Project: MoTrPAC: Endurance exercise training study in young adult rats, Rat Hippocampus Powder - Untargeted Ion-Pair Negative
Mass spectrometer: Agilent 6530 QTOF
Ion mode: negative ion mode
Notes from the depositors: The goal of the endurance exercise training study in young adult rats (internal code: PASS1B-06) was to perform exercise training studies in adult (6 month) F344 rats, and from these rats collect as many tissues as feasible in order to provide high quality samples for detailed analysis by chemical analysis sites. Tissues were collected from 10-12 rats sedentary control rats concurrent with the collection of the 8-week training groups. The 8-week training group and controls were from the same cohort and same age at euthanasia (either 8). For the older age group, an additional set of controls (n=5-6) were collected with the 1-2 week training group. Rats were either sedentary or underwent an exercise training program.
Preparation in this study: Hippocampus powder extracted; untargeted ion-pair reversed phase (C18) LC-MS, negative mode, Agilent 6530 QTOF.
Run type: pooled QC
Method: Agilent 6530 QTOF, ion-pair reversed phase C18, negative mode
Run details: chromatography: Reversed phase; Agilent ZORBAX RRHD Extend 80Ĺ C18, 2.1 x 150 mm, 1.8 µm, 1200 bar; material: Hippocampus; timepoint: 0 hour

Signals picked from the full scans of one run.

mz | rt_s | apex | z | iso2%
789.046 | 810 | 2.6e3 | - | -
773.050 | 810 | 2.4e3 | - | -
825.045 | 810 | 2.3e3 | - | -
719.036 | 810 | 2.2e3 | 1 | -
713.037 | 810 | 2.1e3 | - | -
863.047 | 810 | 2.1e3 | - | -
867.055 | 810 | 2.0e3 | - | -
847.056 | 810 | 2.0e3 | - | -
623.030 | 810 | 1.7e3 | - | -
631.032 | 810 | 1.6e3 | - | -
909.043 | 810 | 1.3e3 | - | -
776.046 | 810 | 1.2e3 | - | -
890.071 | 810 | 1.1e3 | - | -
824.047 | 810 | 1.1e3 | - | -
840.062 | 810 | 1.1e3 | - | -
515.018 | 810 | 9.6e2 | - | -
908.056 | 810 | 8.6e2 | - | -
928.048 | 810 | 8.5e2 | - | -
598.019 | 810 | 6.8e2 | - | -
803.050 | 811 | 2.2e3 | - | -
835.057 | 811 | 2.2e3 | - | -
767.040 | 811 | 2.1e3 | - | -
663.028 | 811 | 2.1e3 | - | -
637.023 | 811 | 2.0e3 | - | -
883.057 | 811 | 2.0e3 | - | -
881.058 | 811 | 1.9e3 | - | -
831.049 | 811 | 1.9e3 | 1 | -
671.043 | 811 | 1.8e3 | - | -
845.047 | 811 | 1.8e3 | - | -
905.061 | 811 | 1.7e3 | - | -
625.023 | 811 | 1.6e3 | - | -
609.019 | 811 | 1.6e3 | - | -
901.063 | 811 | 1.5e3 | 1 | -
852.053 | 811 | 1.2e3 | - | -
764.050 | 811 | 1.2e3 | - | -
965.064 | 811 | 1.0e3 | - | -
954.064 | 811 | 8.7e2 | - | -
675.038 | 812 | 2.4e3 | - | -
837.052 | 812 | 2.4e3 | - | -
771.051 | 812 | 2.3e3 | - | -
816.050 | 812 | 1.7e3 | - | -
710.043 | 812 | 1.5e3 | - | -
714.051 | 812 | 1.4e3 | - | -
688.049 | 812 | 1.3e3 | - | -
565.035 | 812 | 1.1e3 | - | -
931.059 | 812 | 1.1e3 | - | -
989.068 | 812 | 8.9e2 | - | -
749.046 | 813 | 2.5e3 | - | -
759.043 | 813 | 2.4e3 | - | -
821.049 | 813 | 2.4e3 | 1 | -
843.051 | 813 | 2.2e3 | - | -
819.049 | 813 | 2.2e3 | - | -
861.054 | 813 | 2.0e3 | 1 | -
869.058 | 813 | 1.9e3 | - | -
657.028 | 813 | 1.7e3 | - | -
947.064 | 813 | 1.4e3 | - | -
812.058 | 813 | 1.4e3 | - | -
951.058 | 813 | 1.2e3 | - | -
979.077 | 813 | 9.4e2 | - | -
969.070 | 813 | 9.2e2 | - | -
952.072 | 813 | 6.9e2 | - | -
779.041 | 814 | 2.6e3 | - | -
723.043 | 814 | 2.4e3 | - | -
887.060 | 814 | 2.3e3 | 1 | -
781.044 | 814 | 2.1e3 | 1 | -
661.028 | 814 | 2.1e3 | 1 | -
877.050 | 814 | 2.0e3 | - | -
758.049 | 814 | 1.8e3 | - | -
447.134 | 814 | 1.6e3 | - | -
712.045 | 814 | 1.6e3 | - | -
736.049 | 814 | 1.5e3 | - | -
943.070 | 814 | 1.5e3 | - | -
923.053 | 814 | 1.4e3 | 1 | 101
628.036 | 814 | 1.1e3 | - | -
606.016 | 814 | 8.5e2 | - | -
497.016 | 814 | 7.9e2 | - | -
751.032 | 815 | 2.6e3 | 1 | -
807.045 | 815 | 2.5e3 | 1 | -
691.040 | 815 | 2.3e3 | - | -
687.039 | 815 | 2.2e3 | - | -
851.053 | 815 | 2.0e3 | - | -
702.041 | 815 | 1.9e3 | - | -
776.052 | 815 | 1.8e3 | - | -
631.026 | 815 | 1.8e3 | - | -
637.031 | 815 | 1.7e3 | - | -
639.018 | 815 | 1.7e3 | - | -
635.024 | 815 | 1.4e3 | - | -
684.028 | 815 | 1.4e3 | - | -
642.037 | 815 | 1.1e3 | - | -
916.076 | 815 | 1.0e3 | - | -
640.042 | 815 | 9.5e2 | - | -
932.057 | 815 | 9.3e2 | - | -
935.074 | 815 | 9.0e2 | - | -
1019.073 | 815 | 8.8e2 | - | -
853.055 | 816 | 2.4e3 | 1 | 83
777.042 | 816 | 2.4e3 | - | -
790.053 | 816 | 2.3e3 | - | -
775.047 | 816 | 2.2e3 | - | -
849.055 | 816 | 2.0e3 | - | -
863.059 | 816 | 1.7e3 | - | -
919.047 | 816 | 1.6e3 | - | -
891.052 | 816 | 1.6e3 | - | -
643.035 | 816 | 1.5e3 | - | -
772.058 | 816 | 1.4e3 | - | -
650.026 | 816 | 1.2e3 | - | -
668.033 | 816 | 1.1e3 | - | -
939.059 | 816 | 1.1e3 | - | -
930.075 | 816 | 1.0e3 | - | -
559.020 | 816 | 1.0e3 | - | -
945.061 | 816 | 8.7e2 | - | -
729.044 | 817 | 2.6e3 | 1 | -
693.031 | 817 | 2.5e3 | - | -
817.053 | 817 | 2.3e3 | - | -
768.059 | 817 | 2.3e3 | - | -
813.044 | 817 | 2.2e3 | - | -
651.029 | 817 | 2.1e3 | - | -
859.052 | 817 | 2.1e3 | - | -
703.036 | 817 | 1.9e3 | - | -
899.058 | 817 | 1.9e3 | - | -
643.026 | 817 | 1.8e3 | - | -
449.150 | 817 | 1.7e3 | - | -
889.067 | 817 | 1.6e3 | - | -
879.060 | 817 | 1.6e3 | - | -
794.057 | 817 | 1.6e3 | - | -
732.042 | 817 | 1.5e3 | - | -
627.027 | 817 | 1.5e3 | - | -
680.045 | 817 | 1.4e3 | - | -
654.026 | 817 | 1.2e3 | - | -
941.063 | 817 | 1.1e3 | - | -
909.075 | 817 | 9.8e2 | - | -
975.066 | 817 | 9.3e2 | - | -
1080.952 | 817 | 7.2e2 | - | -
795.044 | 818 | 2.5e3 | - | -
705.036 | 818 | 2.4e3 | - | -
633.029 | 818 | 2.0e3 | - | -
699.037 | 818 | 1.9e3 | - | -
754.049 | 818 | 1.8e3 | - | -
653.024 | 818 | 1.7e3 | - | -
774.046 | 818 | 1.6e3 | - | -
885.063 | 818 | 1.6e3 | - | -
904.065 | 818 | 1.4e3 | - | -
858.058 | 818 | 1.4e3 | - | -
718.036 | 818 | 1.3e3 | - | -
830.055 | 818 | 1.3e3 | - | -
605.024 | 818 | 1.2e3 | - | -
511.016 | 818 | 1.2e3 | - | -
948.076 | 818 | 8.7e2 | - | -
695.036 | 819 | 2.6e3 | 1 | -
769.043 | 819 | 2.6e3 | - | -
755.045 | 819 | 2.6e3 | 1 | -
839.047 | 819 | 2.4e3 | - | -
785.046 | 819 | 2.3e3 | - | -
721.037 | 819 | 2.2e3 | - | -
865.054 | 819 | 2.0e3 | - | -
871.054 | 819 | 2.0e3 | - | -
798.043 | 819 | 1.8e3 | - | -
812.044 | 819 | 1.8e3 | - | -
746.048 | 819 | 1.7e3 | - | -
846.060 | 819 | 1.6e3 | - | -
848.060 | 819 | 1.5e3 | - | -
708.044 | 819 | 1.5e3 | - | -
870.062 | 819 | 1.5e3 | - | -
877.057 | 819 | 1.4e3 | - | -
955.073 | 819 | 1.3e3 | - | -
874.056 | 819 | 1.2e3 | - | -
933.061 | 819 | 1.1e3 | - | -
623.010 | 819 | 1.1e3 | - | -
1001.064 | 819 | 8.4e2 | - | -
359.184 | 820 | 2.5e3 | - | -
739.041 | 820 | 2.4e3 | 1 | -
647.027 | 820 | 1.9e3 | - | -
822.057 | 820 | 1.9e3 | - | -
856.058 | 820 | 1.8e3 | - | -
742.041 | 820 | 1.7e3 | - | -
806.059 | 820 | 1.7e3 | - | -
786.061 | 820 | 1.5e3 | - | -
893.054 | 820 | 1.5e3 | - | -
444.161 | 820 | 1.5e3 | - | -
617.021 | 820 | 1.5e3 | - | -
674.038 | 820 | 1.4e3 | - | -
613.025 | 820 | 1.4e3 | - | -
909.057 | 820 | 1.4e3 | - | -
445.200 | 820 | 1.3e3 | - | -
676.051 | 820 | 1.2e3 | - | -
702.049 | 820 | 1.2e3 | - | -
686.050 | 820 | 1.1e3 | - | -
569.014 | 820 | 1.1e3 | - | -
526.165 | 820 | 1.0e3 | - | -
583.023 | 820 | 9.9e2 | - | -
381.166 | 820 | 9.3e2 | - | -
715.041 | 821 | 2.4e3 | 1 | -
729.035 | 821 | 2.3e3 | - | -
833.050 | 821 | 2.2e3 | - | -
780.049 | 821 | 2.0e3 | - | -
706.047 | 821 | 1.6e3 | - | -
750.051 | 821 | 1.6e3 | - | -
655.026 | 821 | 1.6e3 | - | -
845.044 | 821 | 1.6e3 | - | -
820.049 | 821 | 1.5e3 | - | -
664.031 | 821 | 1.4e3 | - | -
601.017 | 821 | 1.4e3 | - | -
671.022 | 821 | 1.3e3 | - | -
692.046 | 821 | 1.3e3 | - | -
611.022 | 821 | 1.3e3 | - | -
684.042 | 821 | 1.2e3 | - | -
896.058 | 821 | 1.1e3 | - | -
936.071 | 821 | 1.1e3 | 1 | -
791.044 | 822 | 2.5e3 | - | -
787.045 | 822 | 2.5e3 | 1 | -
841.048 | 822 | 2.3e3 | 1 | -
825.054 | 822 | 2.0e3 | - | -
790.042 | 822 | 1.8e3 | - | -
804.047 | 822 | 1.6e3 | - | -
722.048 | 822 | 1.5e3 | - | -
760.040 | 822 | 1.5e3 | - | -
788.043 | 822 | 1.5e3 | - | -
698.040 | 822 | 1.4e3 | - | -
854.075 | 822 | 1.3e3 | - | -
696.043 | 822 | 1.3e3 | - | -
912.069 | 822 | 1.3e3 | - | -
929.060 | 822 | 1.1e3 | - | -
931.068 | 822 | 1.0e3 | - | -
486.261 | 822 | 9.1e2 | - | -
698.104 | 822 | 8.7e2 | - | -
430.291 | 822 | 8.4e2 | - | -
731.039 | 823 | 2.4e3 | - | -
761.041 | 823 | 2.4e3 | 1 | 94
775.039 | 823 | 2.3e3 | - | -
826.046 | 823 | 1.9e3 | - | -
883.069 | 823 | 1.8e3 | - | -
873.053 | 823 | 1.7e3 | - | -
875.063 | 823 | 1.7e3 | - | -
800.047 | 823 | 1.6e3 | - | -
913.058 | 823 | 1.5e3 | 1 | -
897.047 | 823 | 1.4e3 | - | -
903.064 | 823 | 1.2e3 | - | -
617.011 | 823 | 1.2e3 | - | -
652.040 | 823 | 1.1e3 | - | -
910.065 | 823 | 1.1e3 | - | -
922.054 | 823 | 1.0e3 | - | -
654.032 | 823 | 9.4e2 | - | -
500.253 | 823 | 8.9e2 | - | -
610.035 | 823 | 8.8e2 | - | -
926.061 | 823 | 8.7e2 | - | -
565.022 | 823 | 8.6e2 | - | -
974.066 | 823 | 8.5e2 | - | -
779.049 | 824 | 2.4e3 | - | -
707.041 | 824 | 2.4e3 | - | -
701.031 | 824 | 2.4e3 | - | -
815.049 | 824 | 2.4e3 | - | -
715.030 | 824 | 2.2e3 | 1 | -
689.035 | 824 | 1.7e3 | - | -
786.048 | 824 | 1.7e3 | - | -
869.068 | 824 | 1.6e3 | - | -
806.048 | 824 | 1.6e3 | - | -
764.058 | 824 | 1.4e3 | - | -
656.045 | 824 | 1.3e3 | - | -
894.068 | 824 | 1.2e3 | - | -
726.034 | 824 | 1.2e3 | - | -
670.027 | 824 | 1.2e3 | - | -
642.027 | 824 | 1.1e3 | - | -
607.017 | 824 | 1.1e3 | - | -
993.050 | 824 | 8.2e2 | - | -
811.052 | 825 | 2.6e3 | 1 | -
773.039 | 825 | 2.4e3 | - | -
803.053 | 825 | 2.1e3 | - | -
995.659 | 825 | 2.1e3 | - | -
724.044 | 825 | 1.8e3 | - | -
818.051 | 825 | 1.8e3 | - | -
766.045 | 825 | 1.7e3 | - | -
836.053 | 825 | 1.7e3 | - | -
734.035 | 825 | 1.6e3 | - | -
824.057 | 825 | 1.6e3 | - | -
792.048 | 825 | 1.6e3 | - | -
793.524 | 825 | 1.6e3 | - | -
896.076 | 825 | 1.6e3 | - | -
927.059 | 825 | 1.5e3 | - | -
888.073 | 825 | 1.4e3 | - | -
748.051 | 825 | 1.4e3 | - | -
846.050 | 825 | 1.3e3 | - | -
872.060 | 825 | 1.3e3 | - | -
694.043 | 825 | 1.2e3 | - | -
878.058 | 825 | 1.2e3 | - | -
892.062 | 825 | 1.2e3 | - | -
949.067 | 825 | 1.2e3 | - | -
672.026 | 825 | 1.0e3 | - | -
743.037 | 826 | 2.4e3 | - | -
796.499 | 826 | 2.3e3 | 1 | -
843.064 | 826 | 2.2e3 | - | -
835.568 | 826 | 2.1e3 | 2 | -
469.029 | 826 | 2.0e3 | - | -
637.016 | 826 | 1.8e3 | - | -
671.036 | 826 | 1.7e3 | - | -
703.033 | 826 | 1.7e3 | 3 | -
667.028 | 826 | 1.6e3 | - | -
766.057 | 826 | 1.6e3 | - | -
860.049 | 826 | 1.5e3 | - | -
63.993 | 826 | 1.5e3 | - | -
756.049 | 826 | 1.5e3 | - | -
822.049 | 826 | 1.5e3 | - | -
864.060 | 826 | 1.5e3 | - | -
627.020 | 826 | 1.3e3 | - | -
832.591 | 826 | 1.3e3 | - | -
599.009 | 826 | 1.3e3 | - | -
763.526 | 826 | 1.2e3 | 2 | -
605.014 | 826 | 1.1e3 | - | -
934.060 | 826 | 1.1e3 | - | -
615.018 | 826 | 9.8e2 | - | -
829.050 | 827 | 2.4e3 | - | -
801.040 | 827 | 2.0e3 | - | -
810.053 | 827 | 1.9e3 | - | -
828.052 | 827 | 1.5e3 | - | -
804.529 | 827 | 1.4e3 | - | -
803.536 | 827 | 1.4e3 | - | -
997.663 | 827 | 1.2e3 | - | -
572.313 | 827 | 1.1e3 | - | -
921.052 | 827 | 1.1e3 | - | -
603.018 | 827 | 9.9e2 | - | -
589.022 | 827 | 9.7e2 | - | -
601.028 | 827 | 9.2e2 | - | -
1111.036 | 827 | 8.4e2 | - | -
962.068 | 827 | 7.6e2 | - | -
852.061 | 828 | 1.8e3 | - | -
728.040 | 828 | 1.7e3 | - | -
900.063 | 828 | 1.5e3 | - | -
838.060 | 828 | 1.5e3 | - | -
796.048 | 828 | 1.5e3 | - | -
547.254 | 828 | 1.4e3 | - | -
782.045 | 828 | 1.4e3 | - | -
848.050 | 828 | 1.4e3 | - | -
720.037 | 828 | 1.4e3 | - | -
732.040 | 828 | 1.2e3 | - | -
639.004 | 828 | 1.1e3 | - | -
887.066 | 828 | 1.1e3 | - | -
595.999 | 828 | 8.3e2 | - | -
496.308 | 829 | 2.3e3 | - | -
675.023 | 829 | 1.8e3 | - | -
623.018 | 829 | 1.5e3 | - | -
633.026 | 829 | 1.5e3 | - | -
877.056 | 829 | 1.5e3 | - | -
647.021 | 829 | 1.5e3 | - | -
758.035 | 829 | 1.4e3 | - | -
883.058 | 829 | 1.3e3 | - | -
700.035 | 829 | 1.3e3 | - | -
890.064 | 829 | 1.2e3 | - | -
898.073 | 829 | 1.1e3 | - | -
558.325 | 829 | 1.1e3 | - | -
658.036 | 829 | 9.3e2 | - | -
985.046 | 829 | 9.0e2 | - | -
733.032 | 830 | 2.1e3 | - | -
770.050 | 830 | 1.8e3 | - | -
854.055 | 830 | 1.7e3 | - | -
772.053 | 830 | 1.6e3 | - | -
844.065 | 830 | 1.6e3 | - | -
880.072 | 830 | 1.5e3 | - | -
889.055 | 830 | 1.3e3 | - | -
679.025 | 830 | 1.3e3 | - | -
696.032 | 830 | 1.2e3 | - | -
917.053 | 830 | 1.1e3 | - | -
621.019 | 830 | 7.2e2 | - | -
705.021 | 831 | 2.1e3 | - | -
882.069 | 831 | 1.7e3 | - | -
683.023 | 831 | 1.5e3 | - | -
774.052 | 831 | 1.5e3 | - | -
832.063 | 831 | 1.4e3 | - | -
859.037 | 831 | 1.4e3 | - | -
902.073 | 831 | 1.3e3 | - | -
636.012 | 831 | 1.2e3 | - | -
706.037 | 831 | 1.1e3 | - | -
867.052 | 831 | 1.1e3 | - | -
929.051 | 831 | 1.1e3 | - | -
659.017 | 831 | 1.1e3 | - | -
932.061 | 831 | 1.0e3 | - | -
954.063 | 831 | 9.5e2 | - | -
741.044 | 832 | 2.1e3 | - | -
834.052 | 832 | 1.9e3 | - | -
551.025 | 832 | 1.3e3 | - | -
493.331 | 832 | 1.3e3 | - | -
768.047 | 832 | 1.2e3 | - | -
876.064 | 832 | 1.2e3 | - | -
474.979 | 832 | 1.0e3 | - | -
900.081 | 832 | 1.0e3 | - | -
979.048 | 832 | 9.6e2 | - | -
686.036 | 832 | 8.7e2 | - | -
750.044 | 833 | 1.6e3 | - | -
796.060 | 833 | 1.5e3 | - | -
757.041 | 833 | 1.4e3 | - | -
679.013 | 833 | 1.3e3 | - | -
738.037 | 833 | 1.3e3 | - | -
287.122 | 833 | 1.3e3 | - | -
752.049 | 833 | 1.2e3 | - | -
794.049 | 833 | 1.2e3 | - | -
681.010 | 833 | 1.1e3 | - | -
906.070 | 833 | 1.1e3 | - | -
694.029 | 833 | 1.1e3 | - | -
920.072 | 833 | 9.8e2 | - | -
953.045 | 834 | 2.4e3 | - | -
426.260 | 834 | 1.6e3 | - | -
799.047 | 834 | 1.6e3 | - | -
781.036 | 834 | 1.5e3 | - | -
